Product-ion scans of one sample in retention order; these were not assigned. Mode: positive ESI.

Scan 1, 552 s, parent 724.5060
high [>25%]: [206.1915, 439.2011, 493.2493, 495.2672, 511.2587, 512.2597, 549.3105, 550.3181, 551.3270, 567.3237, 568.3248, 605.3771, 606.3789, 623.3870, 624.3905, 661.4401, 662.4452, 679.4500, 680.4573]
mid [5-25%]: [494.2532, 544.5152, 607.3829]

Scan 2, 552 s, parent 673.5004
high [>25%]: [545.3790]
mid [5-25%]: [153.0550, 155.0125, 207.0993, 209.1276, 263.1220, 391.2285, 433.2928, 543.3765, 546.3797, 573.4864, 575.5176, 585.4172, 655.4836, 673.4966]
low [<5%]: [123.0828, 208.1057, 236.1885, 335.1567, 547.3870, 670.6536, 671.5402]

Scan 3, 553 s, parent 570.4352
high [>25%]: [124.1120, 283.2633]
mid [5-25%]: [256.1565, 284.2676, 288.1823, 300.2885, 356.3177, 567.6574]
low [<5%]: [100.0781, 118.0912, 125.1164, 138.1328, 183.1212, 282.2808, 285.2955, 289.1867, 312.3231, 357.3156, 566.6520, 567.6102, 568.5630, 568.6080]

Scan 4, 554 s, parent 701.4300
high [>25%]: [701.4296]
mid [5-25%]: [133.1024, 339.2853]
low [<5%]: [95.0882, 107.0865, 109.1017, 121.0990, 125.1279, 135.1159, 154.1344, 157.1058, 165.1602, 227.1937, 239.1707, 243.2070, 285.0042, 333.2479, 413.2831, 489.3641, 530.4122, 603.5516, 631.4976]

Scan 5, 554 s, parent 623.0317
high [>25%]: [475.9927, 477.9887, 540.0055, 558.0165, 623.0326]
mid [5-25%]: [287.9491, 289.9423, 331.9564, 351.9577, 353.9576, 393.9699, 413.9772, 415.9752, 455.9834, 457.9792, 541.0106, 620.7054]
low [<5%]: [291.9411, 373.9676, 395.9675, 478.9896, 559.0253]

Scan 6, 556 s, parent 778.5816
high [>25%]: [778.5822]
low [<5%]: [184.0737, 496.3265, 497.3360, 598.5081, 707.6428]

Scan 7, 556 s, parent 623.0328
high [>25%]: [477.9900, 540.0063, 558.0178, 623.0312]
mid [5-25%]: [289.9403, 331.9535, 351.9622, 353.9557, 393.9693, 413.9810, 415.9745, 455.9880, 475.9950, 541.0093, 620.7061]
low [<5%]: [204.9722, 287.9464, 329.9562, 333.9468, 395.9578, 457.9853, 478.9917]

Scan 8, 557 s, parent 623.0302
high [>25%]: [475.9950, 477.9868, 540.0061, 558.0149, 623.0314]
mid [5-25%]: [125.9937, 287.9495, 289.9431, 331.9522, 351.9568, 393.9698, 413.9761, 415.9746, 455.9887, 457.9852, 478.9813, 541.0104, 559.0199, 620.7035]
low [<5%]: [291.9391, 309.9526, 395.9709]

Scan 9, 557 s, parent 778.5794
high [>25%]: [778.5826]
mid [5-25%]: [184.0725]
low [<5%]: [195.0967, 219.1705, 230.9968, 241.1480, 263.1972, 301.0607, 319.2102, 433.3036, 609.4454, 706.6343, 707.6240, 708.6398, 709.6171, 713.5020, 774.8978, 775.5544, 775.6185, 775.8701, 776.5858, 776.6499]

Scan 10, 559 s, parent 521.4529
high [>25%]: [267.2658, 296.3328, 519.3739, 519.4266, 521.4570]
mid [5-25%]: [109.1031, 111.1182, 115.0776, 139.0894, 143.0867, 165.0880, 179.1790, 239.1507, 239.2327, 268.2654, 284.3434, 328.3541, 359.0382, 364.3870, 476.4024, 492.5278, 500.4619]

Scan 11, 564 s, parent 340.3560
high [>25%]: [340.3548]
mid [5-25%]: [322.3465, 338.3456]
low [<5%]: [95.0875, 97.1026, 98.0993, 108.0920, 112.1156, 116.1040, 149.1339, 158.1558, 166.1241, 185.1340, 198.2255, 224.2255, 296.3388, 322.2575, 323.3492]

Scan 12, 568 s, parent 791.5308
high [>25%]: [791.5364]
mid [5-25%]: [107.0888, 125.0647, 141.1354, 175.1228, 184.0730, 236.1479, 309.2081, 359.2546, 401.2461, 433.3130, 511.2895, 512.2911, 535.2850, 559.3961, 576.3896, 613.4897, 615.4905, 617.5104, 662.4615]
low [<5%]: [293.1822, 776.6010]

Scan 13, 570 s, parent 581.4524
high [>25%]: [300.3232, 301.2159, 578.6226, 578.6567, 579.6367]
mid [5-25%]: [267.2712, 268.2964, 282.2862, 282.3091, 283.2845, 296.2881, 296.3312, 301.3247, 302.2185, 303.2296, 324.3267, 324.3656, 327.3471, 338.3881, 352.4016, 578.4595, 579.5140]

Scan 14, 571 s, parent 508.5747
high [>25%]: [508.5730]
mid [5-25%]: [256.2624, 356.3890]
low [<5%]: [95.0942, 193.1240, 256.2958, 257.2639, 267.2613, 284.2910, 284.3376, 285.2935, 285.3368, 287.1718, 326.3456, 338.3729, 340.3935, 357.3925, 469.3832, 492.5511, 506.4198, 506.5284, 506.5674]

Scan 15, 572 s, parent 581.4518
high [>25%]: [300.3251, 301.2108, 578.6326, 579.6556]
mid [5-25%]: [254.2864, 264.2652, 268.2963, 272.3308, 282.2816, 283.2863, 284.3311, 296.2984, 296.3308, 299.3094, 301.3245, 302.2189, 303.2329, 314.2979, 318.3039, 356.3860, 562.6058, 564.5367]

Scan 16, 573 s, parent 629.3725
high [>25%]: [629.3741]
low [<5%]: [151.0989, 250.1655, 252.1761, 265.0980, 307.1317, 369.3933, 374.2942, 383.2651, 458.3728, 491.4363, 492.4391, 493.4454, 496.2585, 541.4001, 558.4774, 627.3199, 627.5339]

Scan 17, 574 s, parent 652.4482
high [>25%]: [439.2036, 495.2671, 551.3272]
mid [5-25%]: [383.1407, 440.2065, 496.2664, 497.2739, 552.3323, 553.3276, 607.3864, 608.3929, 649.7408]
low [<5%]: [327.0791, 384.1421, 441.2049, 609.3900, 648.7369, 650.7015]

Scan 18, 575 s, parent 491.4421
high [>25%]: [491.4413]
mid [5-25%]: [489.4197]
low [<5%]: [95.0893, 202.1298, 226.8968, 239.1802, 265.2478, 272.3009, 303.8198, 305.2704, 318.7947, 332.8287, 336.8001, 339.3831, 381.7941, 419.3293, 447.3681, 488.3874]

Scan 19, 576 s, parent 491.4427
high [>25%]: [491.4399]
mid [5-25%]: [353.8135, 489.4272]
low [<5%]: [166.0465, 186.2232, 215.9001, 227.0212, 251.1822, 274.8010, 282.3115, 340.3856, 482.8189, 488.3934, 488.4768, 489.3442]

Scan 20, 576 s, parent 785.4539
high [>25%]: [785.4510]
mid [5-25%]: [184.0721]
low [<5%]: [109.0791, 111.0769, 149.0932, 155.1266, 165.1505, 171.1156, 175.1197, 187.0769, 189.1276, 189.1662, 193.1217, 208.0058, 219.1763, 307.2654, 451.3100, 531.3154, 575.4965, 615.4874, 741.5439, 782.2000]

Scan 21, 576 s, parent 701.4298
high [>25%]: [701.4288]
low [<5%]: [122.1060, 143.0906, 149.1324, 177.1697, 181.1604, 228.1996, 237.2254, 251.1775, 277.1791, 282.2818, 299.0558, 383.2394, 388.3145, 471.3401, 487.2589, 601.4984, 603.5399, 626.3688, 680.5349, 698.7410, 699.4030]

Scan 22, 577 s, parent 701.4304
high [>25%]: [701.4308]
low [<5%]: [108.0788, 111.1177, 164.1556, 175.1452, 187.1114, 257.1277, 264.2655, 289.2533, 300.2911, 337.2549, 380.1642, 397.2592, 398.3011, 469.3970, 491.4497, 515.2402, 600.4855, 600.5160, 601.5172, 618.4633, 630.4168]

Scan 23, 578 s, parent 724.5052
high [>25%]: [511.2572, 512.2629, 567.3213, 568.3190, 623.3892, 624.3914, 679.4486]
mid [5-25%]: [164.0066, 264.2689, 356.3891, 455.2038, 568.3642, 569.3343, 623.3278, 623.5031, 624.5071, 625.3856, 680.4603, 681.4510, 685.4221, 710.6839, 722.5853]

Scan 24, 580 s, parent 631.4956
high [>25%]: [474.3115, 475.3153, 530.3752, 531.3782, 586.4394]
mid [5-25%]: [418.2481, 587.4424]
low [<5%]: [362.1851, 419.2529, 476.3207, 532.3773, 588.4448]

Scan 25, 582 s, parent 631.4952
high [>25%]: [474.3134, 475.3163, 530.3745, 586.4347]
mid [5-25%]: [362.1861, 418.2491, 419.2564, 476.3169, 531.3793, 587.4406]
low [<5%]: [532.3823, 588.4387]

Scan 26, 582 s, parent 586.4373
high [>25%]: [418.2458, 474.3115, 475.3137, 530.3721]
mid [5-25%]: [324.2075, 362.1881, 419.2545, 476.3203, 531.3762, 586.4324]
low [<5%]: [226.0976, 247.0034, 282.1637, 306.1314, 340.3924, 342.2072, 347.2171, 363.1964, 427.2501, 477.3192, 532.3823, 584.4550]

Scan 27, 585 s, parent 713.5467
high [>25%]: [433.3047, 434.3092, 713.5494]
low [<5%]: [435.3158, 695.5350]

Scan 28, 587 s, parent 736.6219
high [>25%]: [377.3170, 378.3210, 474.3764]
mid [5-25%]: [137.1050, 138.0908, 147.1157, 155.0900, 157.0998, 159.1160, 173.0949, 199.1460, 202.1730, 205.1954, 236.1500, 239.1799, 379.3387, 393.3147, 456.3384, 456.3773, 475.3849, 498.3845, 734.6026]

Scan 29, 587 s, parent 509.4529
high [>25%]: [509.4525]
mid [5-25%]: [356.3889]
low [<5%]: [109.0943, 182.1517, 254.2455, 256.2628, 256.2950, 282.2763, 283.2631, 284.3342, 338.3730, 339.3777, 340.3933, 341.2614, 356.3379, 357.3878, 366.2099, 490.5413, 506.5793, 507.2960, 507.3559, 507.5878]

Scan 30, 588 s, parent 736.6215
high [>25%]: [236.1467, 377.3191, 393.3137, 474.3791, 475.3810, 567.3226, 623.3884, 734.5885]
mid [5-25%]: [97.1034, 105.0715, 157.0999, 191.1059, 205.0966, 239.1775, 245.2687, 378.3045, 394.3163, 400.3177, 496.3633, 498.3764, 499.3781, 511.2589]

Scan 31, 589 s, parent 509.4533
high [>25%]: [509.4545]
mid [5-25%]: [284.3303, 338.3761, 356.3866]
low [<5%]: [163.1506, 167.1418, 254.2479, 256.2589, 256.2993, 272.2939, 282.3124, 283.2641, 300.3228, 310.3430, 339.3713, 340.3962, 341.2590, 354.3696, 357.3842, 490.5271, 506.5607, 507.5709]

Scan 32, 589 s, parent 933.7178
high [>25%]: [653.4732, 845.6315, 846.6331, 915.7042, 933.7152]
mid [5-25%]: [277.2235, 335.2202, 485.3626, 565.3722, 621.4897, 635.4551, 680.4965, 693.5052, 764.5972, 765.5950, 793.5825, 804.5964, 817.6301, 818.6579, 847.6302, 916.7102, 917.6994]

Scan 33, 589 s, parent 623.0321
high [>25%]: [455.9888, 475.9911, 477.9899, 540.0046, 558.0156, 620.7095, 623.0310]
mid [5-25%]: [269.9366, 282.2772, 291.9385, 300.2842, 300.3228, 331.9562, 351.9634, 352.9455, 393.9703, 413.9770, 415.9715, 457.9881, 541.0010, 559.0144, 620.6399]

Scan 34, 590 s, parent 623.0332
high [>25%]: [475.9930, 477.9874, 540.0082, 558.0181, 620.7131, 623.0331]
mid [5-25%]: [282.2819, 289.9426, 290.9219, 291.9402, 300.2881, 300.3250, 331.9518, 351.9532, 368.3904, 393.9683, 413.9704, 415.9699, 455.9824, 457.9896, 541.0081, 559.0097]

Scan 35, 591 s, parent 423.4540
high [>25%]: [95.0855, 97.1001, 111.1145, 173.1292, 173.1921, 182.1862, 186.2179, 200.2070, 200.2343, 201.2047, 203.0421, 256.3109, 267.2686, 324.3701, 335.2514, 336.3549, 338.3798, 340.3898, 352.3456, 354.3855, 364.3853, 392.3819]

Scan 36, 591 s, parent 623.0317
high [>25%]: [477.9901, 540.0065, 620.7039, 623.0372]
mid [5-25%]: [274.9333, 282.2805, 289.9400, 300.2922, 300.3236, 309.9527, 329.9596, 331.9550, 351.9543, 393.9749, 413.9780, 415.9749, 455.9924, 457.9819, 475.9916, 541.0107, 558.0176, 559.0382]

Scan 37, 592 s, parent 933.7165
high [>25%]: [335.2149, 804.6240, 845.6296, 846.6318, 847.6248, 915.7087, 930.2219, 933.7174]
mid [5-25%]: [471.3451, 473.2889, 569.3679, 653.4644, 680.5007, 694.5113, 763.5758, 764.5913, 803.6215, 805.6307, 821.6152, 822.6375, 916.7094, 931.2144]

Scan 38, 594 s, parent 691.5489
high [>25%]: [691.5455]
mid [5-25%]: [155.0098, 688.5763, 689.5655]
low [<5%]: [109.1003, 157.1006, 173.1157, 199.1546, 211.1395, 224.1345, 251.1546, 263.2330, 282.3142, 312.2971, 313.2722, 326.3466, 393.2425, 426.1545, 515.4176, 575.3549, 597.4907, 688.6501]

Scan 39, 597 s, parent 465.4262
high [>25%]: [465.4258]
low [<5%]: [183.1723, 200.2409, 214.2466, 230.2405, 242.2797, 297.2386, 298.2573, 300.3196, 324.3640, 334.3137, 338.3769, 339.3672, 340.3905, 356.3835, 368.3824, 393.4260, 463.3896]

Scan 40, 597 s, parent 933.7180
high [>25%]: [653.4754, 764.5916, 845.6302, 846.6280, 915.7208, 916.7101, 933.7143]
mid [5-25%]: [317.2076, 335.2159, 485.3563, 621.4822, 635.4625, 654.4777, 680.4968, 681.5091, 765.5931, 793.5890, 804.6389, 805.6269, 833.6331, 847.6276, 917.7086]

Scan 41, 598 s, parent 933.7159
high [>25%]: [335.2169, 845.6242, 846.6290, 915.7033, 933.7212]
mid [5-25%]: [317.2080, 485.3553, 486.3575, 569.3834, 599.5027, 621.4854, 635.4595, 653.4807, 680.5006, 681.4974, 693.5071, 764.5887, 793.6008, 804.6331, 847.6284, 916.7131, 917.7045]

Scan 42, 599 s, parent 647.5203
high [>25%]: [647.5214]
low [<5%]: [149.1303, 181.0905, 201.1648, 246.1853, 281.2432, 297.2946, 301.2134, 323.1857, 329.3585, 337.3088, 340.3912, 368.3976, 372.3363, 462.2702, 479.3321, 481.3245, 517.2714, 608.4332, 625.5571, 645.4118, 645.5696]

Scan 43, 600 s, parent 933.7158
high [>25%]: [653.4661, 845.6185, 846.6234, 915.7002, 916.7076, 933.7102]
mid [5-25%]: [317.2052, 335.2168, 565.3817, 621.4876, 635.4624, 654.4742, 680.4980, 681.4998, 693.5029, 764.5939, 765.5913, 793.5711, 803.6097, 804.6200, 805.6179, 847.6289]

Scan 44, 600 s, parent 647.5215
high [>25%]: [647.5229]
low [<5%]: [166.1267, 193.0913, 205.1261, 309.2777, 318.2753, 326.3573, 327.1460, 327.3860, 328.3473, 347.3083, 356.3834, 367.0963, 367.2780, 513.4516, 589.3902, 591.3563, 591.4108, 632.6656, 645.4593]

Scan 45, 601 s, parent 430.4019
high [>25%]: [430.4023]
mid [5-25%]: [95.0573, 110.1006, 121.1010, 135.1176, 337.3689, 354.3715, 355.3744, 413.3987]
low [<5%]: [96.0793, 114.0916, 123.1159, 154.1229, 170.1835, 175.1563, 197.1336, 232.9845, 263.2719, 268.2449, 283.1504, 382.4033, 428.3833]

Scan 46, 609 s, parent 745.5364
high [>25%]: [433.3065, 434.3099, 657.4489]
mid [5-25%]: [247.1310, 335.2200, 492.3185, 505.3295, 658.4515, 727.5270, 745.5378]
low [<5%]: [317.2050, 336.2207, 435.3200, 451.3174, 493.3231, 506.3299, 576.4117, 605.4134, 629.4596, 659.4551, 728.5274]

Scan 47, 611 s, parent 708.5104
high [>25%]: [495.2650, 496.2679, 551.3276, 552.3314, 607.3898, 608.3954, 663.4533]
mid [5-25%]: [439.2017, 553.3342, 609.3973, 664.4572]
low [<5%]: [383.1378, 440.2050, 497.2712, 665.4600]

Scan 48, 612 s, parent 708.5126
high [>25%]: [495.2660, 496.2696, 551.3278, 552.3323, 607.3917, 608.3953, 663.4538]
mid [5-25%]: [439.2047, 497.2725, 553.3362, 609.3983, 664.4589, 665.4621]
low [<5%]: [383.1441, 440.2073]

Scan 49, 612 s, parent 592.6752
high [>25%]: [592.6808]
mid [5-25%]: [590.6659]
low [<5%]: [139.0475, 227.1716, 269.2271, 272.2964, 284.3339, 285.3365, 340.3907, 536.6044]

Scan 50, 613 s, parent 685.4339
high [>25%]: [685.4350]

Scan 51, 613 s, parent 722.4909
high [>25%]: [495.2671, 551.3309, 607.3923, 685.4341]
mid [5-25%]: [439.2038, 496.2732, 552.3306, 608.3950, 663.4551, 664.4578]
low [<5%]: [440.2027, 497.2786, 553.3386, 609.3987, 665.4633, 686.4403]

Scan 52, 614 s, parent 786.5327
high [>25%]: [124.0872, 495.2619, 551.3248]
mid [5-25%]: [123.0945, 125.0848, 496.2727, 552.3300, 607.3908, 608.3882, 663.4417, 664.4537]
low [<5%]: [122.0984, 128.1052, 184.0699, 185.0761, 488.3848, 553.3418, 610.3875]

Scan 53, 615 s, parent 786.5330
high [>25%]: [124.0871]
mid [5-25%]: [123.0910, 125.0832, 495.2626, 496.2673, 551.3271, 607.3993, 608.4003, 663.4621, 664.4631]
low [<5%]: [122.0987, 126.1015, 439.1963, 552.3332, 609.3820, 663.3995]

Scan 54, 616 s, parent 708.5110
high [>25%]: [495.2647, 496.2678, 551.3272, 552.3303, 607.3901, 608.3940, 663.4523]
mid [5-25%]: [439.2026, 497.2720, 553.3345, 609.3940, 664.4568, 665.4608]
low [<5%]: [383.1380, 440.2041]

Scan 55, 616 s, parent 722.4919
high [>25%]: [685.4370]
mid [5-25%]: [495.2652, 496.2647, 551.3273, 552.3303, 607.3931, 608.3962, 663.4597]
low [<5%]: [439.2030, 664.4661, 686.4437]

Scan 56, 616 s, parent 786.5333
high [>25%]: [124.0874]
mid [5-25%]: [123.0929, 125.0843, 439.2068, 495.2657, 551.3252, 607.3920, 663.4558]
low [<5%]: [496.2685, 552.3197, 608.4067, 664.4653, 720.6370]

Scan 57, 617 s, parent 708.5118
high [>25%]: [495.2649, 496.2701, 551.3294, 552.3329, 607.3944, 608.3970, 663.4604]
mid [5-25%]: [439.2010, 440.2064, 497.2726, 553.3372, 609.3991, 664.4626, 665.4658]
low [<5%]: [383.1362]

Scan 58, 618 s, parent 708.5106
high [>25%]: [495.2646, 496.2676, 551.3272, 552.3297, 607.3888, 608.3931, 663.4531]
mid [5-25%]: [439.2029, 553.3360, 609.3949, 664.4553, 665.4583]
low [<5%]: [383.1377, 440.2048, 497.2715]

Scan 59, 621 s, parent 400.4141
high [>25%]: [282.3163, 344.3478]
mid [5-25%]: [113.0623, 279.1175, 283.3181, 284.3253, 300.3256, 345.3601, 398.3013]
low [<5%]: [109.0942, 116.9713, 118.9677, 161.1249, 181.0963, 191.1409, 226.2533, 268.3121, 269.3024, 297.3265, 310.3541, 375.9623, 398.3741]

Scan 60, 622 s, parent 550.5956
high [>25%]: [296.3319, 550.5958]
mid [5-25%]: [267.2679, 284.3389, 324.3573, 548.6121]
low [<5%]: [100.1172, 137.1337, 268.2733, 270.3138, 276.2622, 282.3188, 284.2887, 285.3348, 298.3099, 298.3557, 300.3228, 301.3277, 338.3770, 534.5782, 535.5947, 548.5871]

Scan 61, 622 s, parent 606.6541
high [>25%]: [606.6552]
mid [5-25%]: [267.2690, 284.2987, 296.3262, 323.3366, 356.3857, 604.6685]
low [<5%]: [107.9664, 127.1252, 221.0400, 254.2997, 262.2571, 298.2811, 310.3129, 324.3376, 326.3779, 328.3601, 352.4003, 354.3694, 393.2568, 565.0196, 590.6645]

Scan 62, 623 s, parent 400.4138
high [>25%]: [282.3159, 344.3500]
mid [5-25%]: [99.0433, 260.2322, 283.3163, 284.3356, 285.3351, 296.3229, 300.3232, 301.3230, 345.3715, 352.6799, 368.3765]
low [<5%]: [190.1805, 203.0427, 297.3284, 353.3930, 382.4081, 398.3728]

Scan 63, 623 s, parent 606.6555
high [>25%]: [606.6530]
mid [5-25%]: [282.3203, 284.2915, 285.2941, 296.3289, 323.3294, 340.3919, 352.3926]
low [<5%]: [109.1016, 133.0265, 267.2623, 268.2697, 270.3150, 284.3327, 297.3386, 298.3142, 300.3197, 338.3859, 356.3942, 603.3928, 604.6150, 604.6647]

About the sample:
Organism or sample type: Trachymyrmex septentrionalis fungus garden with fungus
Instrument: maXis
Sample: extract: dichloromethane-methanol 2:1; strain: JKS1884; method: C18 reverse phase, ESI positive, maXis Q-TOF; material: fungus garden
Study: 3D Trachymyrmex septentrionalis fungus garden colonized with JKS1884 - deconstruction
